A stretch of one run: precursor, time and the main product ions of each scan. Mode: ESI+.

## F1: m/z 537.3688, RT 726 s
(535.3141,680)  (534.5034,537)  (458.9355,485)  (423.2205,493)  (330.8578,396)  (299.0600,582)  (283.3168,530)  (281.0492,485)  (277.1137,426)  (265.9604,1000)
(165.1224,403)  (147.0657,552)  (130.0179,411)  (129.9849,433)

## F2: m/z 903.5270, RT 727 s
(901.5723,227)  (841.5746,111)  (770.8491,192)  (702.8578,148)  (634.8744,148)  (625.2524,109)  (599.8747,125)  (592.2632,119)  (520.2625,123)  (419.3073,109)
(362.9209,128)  (315.1889,142)  (226.9519,1000)  (123.0937,107)

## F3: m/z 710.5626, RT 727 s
(640.5679,327)  (475.5025,479)  (474.4950,1000)  (473.4904,332)  (472.4741,332)  (391.3791,539)  (345.3146,336)  (343.3083,323)  (319.2619,350)  (304.2703,489)
(275.2270,470)  (249.2070,313)  (236.2027,360)  (227.0048,369)

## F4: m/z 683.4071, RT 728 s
(681.5486,567)  (653.8038,485)  (362.3254,605)  (347.3380,515)  (345.3161,582)  (316.2725,493)  (315.2677,926)  (291.2284,493)  (275.2307,567)  (263.2206,672)
(249.2006,783)  (236.1904,552)  (235.1879,590)  (227.0054,1000)

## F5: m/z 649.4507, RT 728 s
(647.6205,1000)  (647.0171,495)  (645.6375,591)  (581.6068,553)  (481.5033,600)  (468.4681,848)  (448.0195,676)  (431.0227,553)  (375.9876,486)  (363.3365,686)
(285.2977,610)  (258.2245,486)  (204.1671,686)  (172.0806,514)

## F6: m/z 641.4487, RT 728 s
(639.8353,91)  (639.6392,74)  (639.5610,1000)  (571.4600,89)  (509.5205,62)  (448.4771,69)  (433.4186,90)  (339.2737,67)  (301.0341,62)  (255.2966,76)
(231.0404,62)  (168.2096,67)  (147.1564,65)  (133.0694,64)

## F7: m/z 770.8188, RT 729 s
(741.6572,170)  (729.7585,230)  (635.0269,442)  (567.0259,251)  (499.0218,350)  (441.4244,247)  (431.0148,442)  (363.0139,396)  (338.1936,163)  (313.0635,184)
(243.9999,184)  (227.0060,1000)  (160.0088,177)  (159.0020,375)

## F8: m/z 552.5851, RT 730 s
(550.7568,1000)  (550.6838,196)  (549.5494,196)  (536.1381,188)  (512.9455,199)  (509.6712,369)  (508.6663,598)  (469.3137,192)  (465.3613,214)  (421.3264,256)
(413.3617,233)  (328.9963,203)  (275.1925,199)  (263.2242,226)

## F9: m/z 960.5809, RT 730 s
(929.5997,254)  (871.5785,196)  (720.3696,296)  (719.3585,928)  (718.3591,1000)  (633.3167,384)  (632.3241,365)  (577.2918,191)  (362.9262,191)  (294.9349,238)
(265.9607,296)  (242.9194,207)  (226.9476,693)  (158.9613,193)

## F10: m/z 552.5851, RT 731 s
(550.6210,1000)  (508.5439,387)  (493.4076,229)  (485.3037,207)  (481.2563,271)  (465.2356,199)  (464.5168,248)  (362.2713,195)  (352.3925,184)  (282.3158,383)
(255.2846,184)  (254.2874,417)  (185.1329,199)  (161.1341,199)

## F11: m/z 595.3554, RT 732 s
(593.6443,433)  (593.3819,702)  (593.3435,366)  (526.2961,439)  (525.2874,1000)  (437.1880,329)  (350.9552,329)  (320.8598,543)  (299.1553,342)  (234.1593,335)
(226.9524,726)  (219.1014,372)  (184.8863,323)  (158.9629,683)

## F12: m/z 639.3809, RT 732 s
(637.3861,979)  (570.3251,616)  (569.3147,438)  (555.2438,356)  (439.2168,363)  (436.9633,390)  (371.1583,397)  (319.2199,356)  (283.2581,541)  (265.9592,1000)
(226.9516,548)  (158.9605,452)  (155.1105,390)  (107.9712,383)

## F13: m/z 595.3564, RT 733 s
(593.5273,524)  (593.4582,608)  (558.7372,514)  (526.4530,477)  (525.4095,1000)  (363.0164,617)  (283.2433,496)  (269.1462,468)  (243.1774,477)  (228.0090,477)
(227.0090,785)  (184.9367,477)  (159.0025,561)  (137.1658,486)

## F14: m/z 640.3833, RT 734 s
(638.5656,1000)  (637.6958,812)  (599.3953,765)  (556.3544,796)  (521.7095,984)  (437.3767,765)  (324.3689,890)  (298.2636,843)  (287.2722,781)  (247.1960,812)
(235.1908,781)  (233.1744,796)  (227.0058,1000)  (201.0074,812)

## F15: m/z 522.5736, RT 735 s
(520.7115,1000)  (519.6984,177)  (504.4256,173)  (486.3778,193)  (455.3901,165)  (451.3489,181)  (385.2805,311)  (358.1162,193)  (330.9247,161)  (317.9880,201)
(234.1362,209)  (185.1659,193)  (184.9438,193)  (151.1666,165)

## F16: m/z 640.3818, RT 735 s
(638.7836,620)  (607.5914,598)  (585.5020,620)  (569.4479,891)  (520.7149,685)  (488.5311,630)  (371.2558,935)  (311.3769,630)  (290.2611,641)  (227.0088,957)
(201.0022,609)  (159.0314,630)  (122.1294,978)  (108.1082,1000)

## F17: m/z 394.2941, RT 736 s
(391.2739,348)  (379.2848,1000)  (378.2772,480)  (362.1917,223)  (333.2037,183)  (330.2026,191)  (325.2774,203)  (270.7167,207)  (243.9469,223)  (235.2935,187)
(226.9544,273)  (158.9639,476)  (129.9882,183)  (120.9872,195)

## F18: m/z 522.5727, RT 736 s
(520.8335,148)  (520.5797,1000)  (519.3117,187)  (482.2914,132)  (474.3003,141)  (460.1692,127)  (340.9608,122)  (319.0584,144)  (284.3019,148)  (271.1557,129)
(270.2865,170)  (268.3057,132)  (163.1511,129)  (108.0808,124)

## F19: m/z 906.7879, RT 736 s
(904.5579,173)  (903.5692,536)  (839.4842,134)  (770.8339,132)  (702.8607,303)  (634.8734,225)  (627.2548,130)  (430.9132,300)  (368.9568,134)  (362.9247,250)
(294.9403,177)  (283.2593,132)  (226.9496,1000)  (158.9611,127)

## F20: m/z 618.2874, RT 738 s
(580.2918,164)  (579.2797,449)  (578.2863,551)  (577.2816,945)  (524.2233,245)  (523.2204,452)  (521.2247,805)  (335.0646,253)  (334.0687,151)  (333.0661,871)
(317.0537,307)  (316.0642,242)  (315.0556,1000)  (299.0219,172)

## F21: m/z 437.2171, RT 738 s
(435.3897,640)  (435.2903,1000)  (435.2211,600)  (434.2767,893)  (406.2587,546)  (371.1547,919)  (367.1660,546)  (354.2810,573)  (304.1845,600)  (302.9467,573)
(270.9852,613)  (184.8862,520)  (172.1121,600)  (149.0303,600)

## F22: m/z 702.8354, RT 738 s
(700.6204,86)  (700.5730,79)  (699.5856,92)  (699.3777,79)  (566.8857,143)  (499.8965,86)  (498.8963,117)  (430.9098,395)  (362.9256,236)  (321.1484,93)
(307.2676,83)  (226.9500,1000)  (158.9618,270)  (122.0977,135)

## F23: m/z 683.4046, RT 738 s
(681.4280,672)  (681.3919,420)  (613.3326,427)  (593.9171,427)  (474.3758,573)  (445.3440,489)  (430.9103,534)  (369.1670,420)  (342.0125,427)  (316.2006,588)
(315.1910,573)  (277.1867,466)  (226.9534,1000)  (127.1157,519)

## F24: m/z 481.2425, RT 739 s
(479.3591,300)  (479.2628,259)  (479.2313,647)  (478.5234,453)  (478.2209,247)  (452.4683,241)  (442.2962,535)  (441.2935,1000)  (436.2312,265)  (373.2083,300)
(311.9355,282)  (303.7786,247)  (193.8244,259)  (143.0862,282)

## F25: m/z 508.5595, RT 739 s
(506.5740,647)  (506.5313,500)  (506.3081,412)  (494.1317,397)  (442.3209,434)  (441.2959,1000)  (439.1504,507)  (436.9407,463)  (373.2260,478)  (371.1606,757)
(256.2747,390)  (226.9506,471)  (200.0974,412)  (128.1665,449)

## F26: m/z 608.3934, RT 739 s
(606.6625,635)  (606.6028,409)  (606.4632,491)  (605.4194,377)  (605.3772,516)  (589.4493,440)  (474.9602,358)  (401.9411,1000)  (362.9247,428)  (336.9251,484)
(298.2489,358)  (283.3179,547)  (254.1520,340)  (226.9475,522)

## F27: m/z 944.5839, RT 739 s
(942.6127,1000)  (941.7313,171)  (867.5328,186)  (839.5433,188)  (633.3135,163)  (632.3199,433)  (560.2776,158)  (486.2314,168)  (466.5401,214)  (430.9112,356)
(362.9332,216)  (265.9638,211)  (226.9521,331)  (158.9606,206)

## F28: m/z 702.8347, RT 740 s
(619.5081,91)  (566.8849,260)  (498.8965,133)  (432.9221,102)  (431.9225,124)  (430.9149,651)  (401.9436,95)  (375.0275,96)  (362.9263,258)  (294.9421,95)
(226.9506,1000)  (218.1217,96)  (216.9358,115)  (158.9643,411)

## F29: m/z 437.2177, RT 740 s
(435.2912,1000)  (435.2115,246)  (435.1993,251)  (434.7054,274)  (434.4358,263)  (434.2841,543)  (371.1685,229)  (343.1049,257)  (332.2037,246)  (315.2007,309)
(303.1009,223)  (184.8819,257)

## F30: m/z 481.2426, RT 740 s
(479.5405,337)  (479.4203,223)  (478.3044,223)  (444.3183,270)  (443.3210,389)  (442.2982,679)  (441.2993,1000)  (411.7227,301)  (330.2659,223)  (328.3915,228)
(315.1618,223)  (282.3138,228)  (226.9487,218)  (188.1025,290)

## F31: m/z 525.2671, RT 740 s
(523.5982,822)  (523.4167,228)  (522.8050,126)  (522.5963,1000)  (493.5523,121)  (455.3105,130)  (437.2986,121)  (327.2312,116)  (299.2017,114)  (270.3176,135)
(269.2990,107)  (254.2885,105)  (204.9872,119)  (108.0815,105)

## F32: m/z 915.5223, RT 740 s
(911.6249,175)  (898.5358,151)  (866.5345,168)  (855.5388,395)  (854.5229,242)  (853.5341,484)  (777.5687,136)  (639.2845,225)  (591.2594,141)  (466.5342,1000)
(430.9212,173)  (362.9246,195)  (265.9646,160)  (226.9516,484)

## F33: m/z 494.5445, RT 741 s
(492.8240,142)  (492.5543,157)  (491.9970,154)  (491.7664,174)  (463.2787,165)  (452.4830,561)  (357.1446,137)  (270.9793,140)  (265.9520,145)  (254.2788,137)
(226.9529,1000)  (211.1186,145)  (158.9669,248)  (155.0692,154)

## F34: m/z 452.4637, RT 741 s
(449.3493,477)  (414.2625,465)  (385.2292,569)  (382.9036,500)  (315.1629,465)  (269.8511,465)  (269.0508,488)  (257.2675,488)  (256.2617,1000)  (254.9902,535)
(249.9182,535)  (229.2352,500)  (228.2289,593)  (160.1183,511)

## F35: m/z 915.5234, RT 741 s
(913.7311,146)  (873.6163,138)  (855.5326,461)  (854.5313,369)  (853.5259,517)  (639.2761,291)  (494.5617,146)  (467.5433,483)  (466.5336,1000)  (295.1772,136)
(265.9603,187)  (226.9517,233)  (158.9643,143)  (157.1954,136)

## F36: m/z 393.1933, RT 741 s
(391.1917,843)  (390.3135,1000)  (355.1676,470)  (352.2145,470)  (331.1815,650)  (307.1577,638)  (265.9682,482)  (226.9565,506)  (181.0833,470)  (177.1096,566)
(158.9626,915)  (149.0241,458)  (123.0058,542)  (121.0294,446)

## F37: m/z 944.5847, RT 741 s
(942.6124,1000)  (897.5446,134)  (884.5674,121)  (838.5378,162)  (770.8597,130)  (633.3269,137)  (632.3248,141)  (560.2704,183)  (559.2728,143)  (469.9310,126)
(395.2255,124)  (362.9264,153)  (265.9812,190)  (226.9495,266)

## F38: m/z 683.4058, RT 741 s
(680.6561,867)  (679.4883,676)  (664.4778,749)  (543.3990,749)  (446.3424,706)  (345.2499,1000)  (340.1730,765)  (272.1346,676)  (243.9357,720)  (235.1452,765)
(192.0590,691)  (150.1327,749)  (122.0937,971)  (108.0793,706)

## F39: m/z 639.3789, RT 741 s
(637.5403,343)  (637.4001,629)  (578.3846,464)  (569.3159,829)  (323.2114,371)  (283.2842,421)  (265.9625,400)  (265.0019,379)  (227.9560,700)  (226.9551,1000)
(186.0853,350)  (165.0155,407)  (158.9793,457)  (122.0981,350)

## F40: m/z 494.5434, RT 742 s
(492.5533,455)  (492.2166,260)  (491.5413,250)  (455.3114,550)  (452.4840,385)  (451.3292,280)  (362.9209,335)  (328.3509,260)  (294.9323,255)  (265.1536,285)
(242.2890,315)  (227.0969,300)  (226.9517,1000)  (158.9645,455)

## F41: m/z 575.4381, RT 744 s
(573.5321,85)  (573.3932,122)  (573.3399,129)  (533.3813,83)  (441.3022,111)  (438.9466,85)  (391.2265,107)  (347.2444,98)  (346.2431,166)  (276.1661,171)
(275.1606,1000)  (247.1652,152)  (189.1350,79)  (152.0844,82)

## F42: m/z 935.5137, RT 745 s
(933.6809,458)  (702.8668,340)  (668.2788,379)  (667.2759,530)  (638.2797,490)  (580.2561,695)  (579.2545,1000)  (578.2510,308)  (535.2631,356)  (534.2638,933)
(504.2445,636)  (476.2608,368)  (430.9165,324)  (226.9505,869)

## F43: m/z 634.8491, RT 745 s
(632.5994,229)  (632.0768,113)  (570.3158,89)  (569.3083,184)  (566.8812,142)  (498.8988,110)  (430.9111,558)  (362.9272,570)  (294.9386,138)  (274.1501,98)
(226.9518,1000)  (159.9727,96)  (158.9637,457)  (144.1217,94)

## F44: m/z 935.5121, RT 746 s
(932.6035,276)  (667.2754,284)  (580.2631,722)  (579.2586,1000)  (553.2529,268)  (551.2601,533)  (535.2595,329)  (534.2593,828)  (504.2472,594)  (503.2450,575)
(493.2224,281)  (465.2297,363)  (362.9326,289)  (226.9502,475)

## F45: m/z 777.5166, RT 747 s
(774.8682,457)  (774.6556,581)  (773.5034,434)  (640.1381,457)  (522.3044,519)  (499.3242,519)  (498.3063,457)  (497.3100,566)  (487.2398,457)  (454.3063,411)
(430.9065,543)  (291.2676,403)  (226.9522,1000)  (158.9590,558)

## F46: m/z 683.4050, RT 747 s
(681.4160,365)  (648.4784,294)  (643.3749,312)  (603.4387,306)  (441.3142,347)  (430.9034,365)  (345.2394,288)  (333.1756,323)  (301.2215,323)  (291.1557,294)
(265.9740,329)  (236.1436,288)  (226.9514,653)  (150.1289,1000)

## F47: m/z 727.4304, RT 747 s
(725.6192,299)  (725.4955,326)  (723.6125,364)  (687.4406,288)  (686.4344,380)  (685.4304,1000)  (657.3708,348)  (654.9664,304)  (295.2175,304)  (252.8743,364)
(243.9289,266)  (226.9464,663)  (209.1419,294)  (148.9949,380)

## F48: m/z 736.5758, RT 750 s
(732.5795,335)  (499.3888,214)  (498.3808,865)  (475.3875,645)  (474.3806,998)  (456.3698,188)  (430.9173,324)  (362.9258,437)  (294.9459,254)  (265.9644,243)
(237.1554,263)  (236.1505,781)  (226.9533,1000)  (158.9641,463)

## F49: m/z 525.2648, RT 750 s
(523.6027,1000)  (523.4078,257)  (523.2988,162)  (522.5978,778)  (481.5746,118)  (333.2756,100)  (324.9419,113)  (305.1703,133)  (268.3013,98)  (243.2625,98)
(226.9513,98)  (214.1257,109)  (212.1616,102)  (184.8850,100)

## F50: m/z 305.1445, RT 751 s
(303.1346,1000)  (303.0727,487)  (206.0739,649)  (185.1144,567)  (164.0759,811)

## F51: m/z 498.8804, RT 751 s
(497.3533,72)  (497.2377,53)  (496.8287,60)  (496.5677,96)  (495.5747,200)  (456.3083,54)  (363.0265,60)  (362.9264,203)  (295.9398,55)  (227.9511,73)
(226.9509,1000)  (209.0299,46)  (158.9645,151)  (90.9781,52)

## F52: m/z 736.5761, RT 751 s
(734.5858,254)  (733.4813,299)  (566.8909,269)  (498.3766,879)  (480.3662,292)  (475.3823,466)  (474.3795,1000)  (469.9310,299)  (430.9121,761)  (362.9353,303)
(237.1490,352)  (236.1464,591)  (226.9515,955)  (158.9633,769)

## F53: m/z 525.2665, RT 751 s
(523.5979,758)  (523.5497,159)  (522.5956,1000)  (522.3310,109)  (456.3224,175)  (391.0777,107)  (325.0383,114)  (320.8657,111)  (238.0592,111)  (226.9531,128)
(220.1039,121)  (215.1438,145)  (184.8907,111)  (108.0844,137)

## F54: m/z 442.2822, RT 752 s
(440.3537,445)  (440.2953,568)  (440.2661,469)  (439.3562,543)  (372.1688,482)  (371.1642,840)  (327.2235,556)  (309.1102,445)  (281.1442,568)  (275.1136,482)
(226.9555,1000)  (214.1218,482)  (195.1186,618)  (158.9648,753)

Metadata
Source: Cyanobacteria
MS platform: maXis
Preparation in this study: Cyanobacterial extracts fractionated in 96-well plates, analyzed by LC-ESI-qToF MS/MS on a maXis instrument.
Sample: method: LC-ESI-qToF MS/MS, maXis
Project: Cyanobacteria
